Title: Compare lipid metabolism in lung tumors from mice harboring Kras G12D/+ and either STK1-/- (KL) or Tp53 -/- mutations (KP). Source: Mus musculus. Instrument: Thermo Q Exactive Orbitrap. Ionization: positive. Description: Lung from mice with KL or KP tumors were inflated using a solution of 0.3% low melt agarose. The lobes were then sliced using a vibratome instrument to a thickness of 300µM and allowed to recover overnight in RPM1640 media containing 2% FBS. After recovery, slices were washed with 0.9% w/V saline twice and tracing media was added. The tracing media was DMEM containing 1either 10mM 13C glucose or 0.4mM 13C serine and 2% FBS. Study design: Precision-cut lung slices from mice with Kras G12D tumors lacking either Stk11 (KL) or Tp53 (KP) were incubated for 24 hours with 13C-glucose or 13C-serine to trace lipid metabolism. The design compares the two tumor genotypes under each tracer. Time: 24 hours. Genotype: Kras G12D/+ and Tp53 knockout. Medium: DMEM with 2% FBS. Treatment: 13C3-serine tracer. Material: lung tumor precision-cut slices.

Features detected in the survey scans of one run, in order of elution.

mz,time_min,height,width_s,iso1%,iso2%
1000.815,15.79,2.2e6,16,-,-
967.818,15.79,7.4e5,10,-,-
1494.026,15.79,6.2e5,8,60,-
879.763,15.80,1.0e6,18,-,-
672.665,15.80,9.2e5,6,53,-
962.804,15.80,5.5e5,3,-,-
880.795,15.80,1.5e6,14,-,-
941.868,15.80,6.8e5,19,-,-
1758.556,15.80,6.0e5,15,-,-
898.727,15.81,4.8e6,12,-,-
940.863,15.81,6.3e5,7,-,-
965.809,15.81,6.1e5,12,-,-
860.711,15.81,6.1e5,12,-,-
1475.985,15.82,1.7e6,10,-,-
1455.005,15.82,1.1e6,9,-,-
955.806,15.82,7.5e5,10,-,-
623.503,15.82,6.5e5,6,-,-
845.746,15.83,6.8e5,5,-,-
1476.992,15.85,7.4e5,10,-,-
964.812,15.86,8.4e5,14,-,-
708.614,15.86,6.0e5,8,-,-
599.503,15.87,5.3e6,11,47,-
601.519,15.87,4.6e6,9,51,-
1473.977,15.87,3.5e6,10,103,-
899.730,15.87,3.1e6,13,36,-
961.804,15.87,7.8e5,28,-,-
1765.518,15.87,6.7e5,15,-,-
814.671,15.87,6.2e5,6,49,-
943.714,15.88,1.3e6,28,-,-
963.811,15.88,1.0e6,22,-,-
1759.559,15.88,5.9e5,13,-,-
958.879,15.89,9.3e5,25,-,-
939.859,15.90,9.0e5,26,-,-
1757.550,15.90,6.0e5,14,-,-
916.831,15.90,5.5e5,10,-,-
932.835,15.91,2.2e6,28,-,-
935.786,15.91,1.3e6,31,-,-
890.743,15.93,1.1e6,8,-,-
959.856,15.93,7.1e5,23,-,-
680.634,15.94,1.1e6,15,58,-
824.655,15.94,1.0e6,7,61,-
933.780,15.94,8.5e5,21,-,-
810.717,15.94,7.6e5,8,44,-
857.769,15.94,7.2e5,14,-,-
868.760,15.95,3.4e6,8,61,27
980.843,15.95,2.9e6,40,-,-
891.745,15.96,9.8e5,7,46,-
804.743,15.96,6.2e5,10,-,-
924.752,15.98,1.3e6,36,-,-
944.839,15.98,9.1e5,26,70,-
981.848,15.99,1.5e6,49,-,-
960.801,15.99,1.2e6,26,-,-
856.767,15.99,8.7e5,10,-,-
755.667,15.99,8.1e5,31,-,-
979.843,16.00,5.8e6,45,-,-
603.535,16.00,2.7e6,24,49,12
888.793,16.00,1.1e6,19,-,-
577.519,16.01,1.1e6,28,20,-
1738.574,16.01,9.5e5,15,-,-
1734.558,16.01,9.5e5,16,-,-
865.795,16.01,7.4e5,10,-,-
744.650,16.01,6.1e5,6,-,-
934.783,16.01,1.8e6,30,-,-
756.671,16.01,6.6e5,4,-,-
1738.510,16.01,6.0e5,16,127,-
923.749,16.02,2.0e6,35,-,-
924.709,16.02,7.4e5,5,-,-
891.801,16.03,1.2e6,18,-,-
947.747,16.03,7.8e5,22,-,-
911.846,16.03,5.5e5,5,-,-
950.757,16.03,5.5e5,12,-,-
889.796,16.04,4.5e6,22,-,-
981.788,16.04,1.2e6,17,76,-
875.860,16.05,9.1e5,5,-,-
1735.562,16.05,7.8e5,14,-,-
1006.862,16.05,7.3e5,27,64,-
868.837,16.05,7.1e5,10,-,-
863.820,16.06,4.1e6,16,-,-
1683.521,16.06,2.1e6,13,-,-
933.835,16.06,1.1e6,24,-,-
871.848,16.06,9.5e5,11,64,108
1679.508,16.06,9.1e5,7,-,-
1419.008,16.06,6.5e5,12,91,-
886.786,16.07,4.4e6,23,60,-
872.710,16.07,4.3e6,20,-,-
931.772,16.07,3.3e6,24,-,-
890.798,16.07,3.1e6,18,-,-
856.796,16.07,3.1e6,17,-,-
869.699,16.07,2.8e6,18,-,-
865.826,16.07,2.7e6,15,-,-
1733.554,16.07,9.4e5,15,-,-
1681.516,16.07,7.9e5,7,-,-
721.654,16.07,7.8e5,9,-,-
1739.578,16.07,7.4e5,17,-,-
1684.466,16.07,6.4e5,6,-,-
857.799,16.08,4.5e6,17,51,85
578.513,16.08,3.8e6,17,-,-
1687.475,16.08,1.4e6,12,-,-
867.834,16.08,1.2e6,17,-,-
1743.527,16.08,8.5e5,8,64,-
870.844,16.08,6.1e5,17,-,-
1767.528,16.08,5.5e5,14,-,-
894.805,16.08,9.5e5,15,-,-
874.715,16.08,9.1e5,16,-,-
1689.480,16.08,8.3e5,8,-,-
863.787,16.08,6.6e5,7,-,-
862.785,16.08,5.6e5,23,-,-
861.814,16.09,4.6e6,17,-,-
720.650,16.09,1.4e6,10,-,-
1691.486,16.09,9.3e5,11,49,-
863.779,16.09,6.6e5,8,-,-
892.801,16.09,6.1e5,10,-,-
577.509,16.09,5.6e5,6,-,-
1682.517,16.10,2.0e6,14,-,-
579.517,16.10,1.7e6,17,-,-
869.839,16.10,9.6e5,15,-,-
1742.522,16.10,8.7e5,19,-,-
940.833,16.10,7.1e5,21,67,-
860.811,16.11,3.2e6,17,-,-
881.792,16.11,2.3e6,16,-,-
1736.565,16.11,1.6e6,17,124,-
1684.526,16.11,1.4e6,9,134,-
552.507,16.11,1.0e6,13,-,-
555.517,16.11,8.4e5,17,-,-
895.807,16.11,6.6e5,17,-,-
855.793,16.12,5.9e6,17,-,-
1495.038,16.12,3.0e6,9,99,-
873.713,16.12,2.0e6,20,-,-
627.535,16.12,1.8e6,10,45,-
893.802,16.12,1.7e6,17,-,-
1688.478,16.12,1.4e6,10,-,-
935.823,16.12,1.4e6,26,-,-
1680.510,16.12,1.2e6,6,-,-
1687.537,16.12,8.4e5,7,56,-
575.503,16.13,4.1e6,20,-,-
862.816,16.13,3.0e6,17,-,-
1478.011,16.13,2.6e6,8,77,48
932.776,16.13,2.4e6,21,-,-
870.703,16.13,1.8e6,17,50,-
1499.994,16.13,1.3e6,9,113,49
914.856,16.13,9.6e5,29,-,-
1741.520,16.13,9.4e5,17,-,-
1685.468,16.13,7.4e5,12,-,-
1002.829,16.13,6.7e5,15,-,-
860.768,16.13,6.4e5,4,-,-
668.682,16.14,1.5e6,6,42,-
666.676,16.14,2.4e6,7,-,-
864.823,16.14,2.0e6,18,-,-
866.830,16.14,1.3e6,12,-,-
1690.483,16.14,1.1e6,14,-,-
667.679,16.16,2.1e6,7,-,-
1497.044,16.16,1.4e6,10,-,-
837.811,16.16,1.2e6,30,-,-
1686.472,16.16,5.8e5,12,-,-
699.595,16.17,2.3e6,7,-,-
909.839,16.17,1.5e6,16,-,-
744.592,16.18,5.0e6,7,46,-
749.547,16.18,6.2e5,7,-,-
727.566,16.19,3.7e6,7,57,16
813.765,16.19,1.7e6,12,55,-
936.829,16.19,6.2e5,17,-,-
918.870,16.19,6.1e5,14,-,-
948.750,16.19,5.9e5,12,-,-
700.599,16.20,1.2e6,7,-,-
811.757,16.20,8.3e5,14,37,-
908.836,16.21,4.6e6,36,-,-
518.369,16.21,8.5e5,15,-,-
875.658,16.21,6.5e5,19,-,-
836.809,16.21,2.0e6,28,-,-
576.507,16.21,1.5e6,20,-,-
810.755,16.22,1.2e6,18,-,-
934.735,16.22,1.2e6,15,45,-
1005.861,16.22,1.2e6,29,-,-
671.503,16.22,9.0e5,11,54,-
912.789,16.22,8.8e5,21,-,-
871.763,16.23,5.0e6,10,-,-
915.859,16.23,9.1e5,32,88,85
1032.897,16.23,8.6e5,24,-,-
994.331,16.23,8.1e5,6,98,67
880.816,16.24,1.0e6,6,-,-
958.822,16.26,5.2e6,20,-,-
933.731,16.26,1.9e6,16,-,-
960.829,16.26,1.5e6,19,70,50
642.654,16.26,1.1e6,5,-,-
737.725,16.26,7.4e5,6,63,-
1534.407,16.26,6.8e5,6,74,57
1357.349,16.26,6.7e5,6,-,-
700.658,16.28,4.7e6,8,57,17
934.820,16.28,1.9e6,26,-,-
1427.996,16.28,1.1e6,17,-,-
983.827,16.28,7.5e5,18,-,-
931.788,16.28,6.1e5,6,-,-
959.825,16.30,3.1e6,21,-,-
936.801,16.30,1.3e6,21,-,-
1446.026,16.30,1.3e6,17,-,-
570.524,16.33,6.5e5,8,40,-
913.794,16.34,2.3e6,17,54,20
939.811,16.34,1.3e6,29,-,-
630.618,16.35,6.1e5,20,-,-
919.874,16.35,5.7e5,29,-,-
